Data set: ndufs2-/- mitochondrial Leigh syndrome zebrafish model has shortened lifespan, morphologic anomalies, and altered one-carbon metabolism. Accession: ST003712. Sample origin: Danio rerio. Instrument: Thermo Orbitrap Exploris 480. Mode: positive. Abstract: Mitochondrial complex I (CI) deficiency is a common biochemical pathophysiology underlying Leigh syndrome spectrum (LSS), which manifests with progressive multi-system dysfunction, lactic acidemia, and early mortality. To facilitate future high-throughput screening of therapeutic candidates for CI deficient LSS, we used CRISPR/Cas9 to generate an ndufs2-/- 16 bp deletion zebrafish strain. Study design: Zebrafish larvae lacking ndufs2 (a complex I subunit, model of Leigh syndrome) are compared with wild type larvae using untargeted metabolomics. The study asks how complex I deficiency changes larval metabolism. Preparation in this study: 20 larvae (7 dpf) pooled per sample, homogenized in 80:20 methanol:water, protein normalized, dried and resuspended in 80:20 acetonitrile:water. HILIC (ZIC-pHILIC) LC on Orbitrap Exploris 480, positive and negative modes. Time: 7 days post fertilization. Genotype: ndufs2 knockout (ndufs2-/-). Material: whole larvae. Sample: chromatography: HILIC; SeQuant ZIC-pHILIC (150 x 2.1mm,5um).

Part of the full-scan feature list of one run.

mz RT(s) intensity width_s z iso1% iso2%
311.041 295 8.8e4 14 - - -
160.025 295 8.7e4 19 - - -
175.999 295 8.1e4 22 - - -
555.168 296 1.4e6 14 1 21 -
115.087 296 4.8e5 12 - - -
475.181 296 3.2e5 14 - - -
539.320 296 1.3e5 23 - - -
374.133 296 1.2e5 9 - - -
336.062 296 1.1e5 19 - - -
165.065 297 8.0e5 19 - - -
296.103 297 8.0e5 10 - - -
238.098 297 7.1e5 16 - - -
137.048 297 5.4e5 16 - - -
318.086 297 4.4e5 7 - - -
84.510 297 3.7e5 33 - - -
261.073 297 3.0e5 13 - - -
396.115 297 3.0e5 16 - - -
589.176 297 1.1e5 14 - - -
760.607 297 8.7e4 26 - - -
497.163 299 7.7e5 12 1 17 -
238.090 299 5.5e5 17 - - -
230.139 299 4.6e5 14 1 13 -
218.135 299 2.4e5 10 - - -
149.024 299 1.5e5 26 - - -
159.066 299 1.4e5 14 - - -
341.067 299 1.1e5 32 - - -
577.150 300 4.9e5 14 1 27 -
593.124 300 2.2e5 16 1 35 -
168.077 300 2.1e5 14 - - -
519.145 300 2.0e5 9 - - -
611.158 300 2.0e5 16 - - -
158.118 300 1.5e5 22 - - -
196.984 300 1.1e5 20 - - -
176.128 300 1.0e5 14 - - -
553.153 300 8.9e4 9 - - -
260.072 300 8.2e4 7 - - -
218.141 302 9.8e5 7 1 12 26
354.240 302 1.3e5 20 - - -
497.150 302 1.1e5 14 - - -
535.119 302 8.9e4 7 - - -
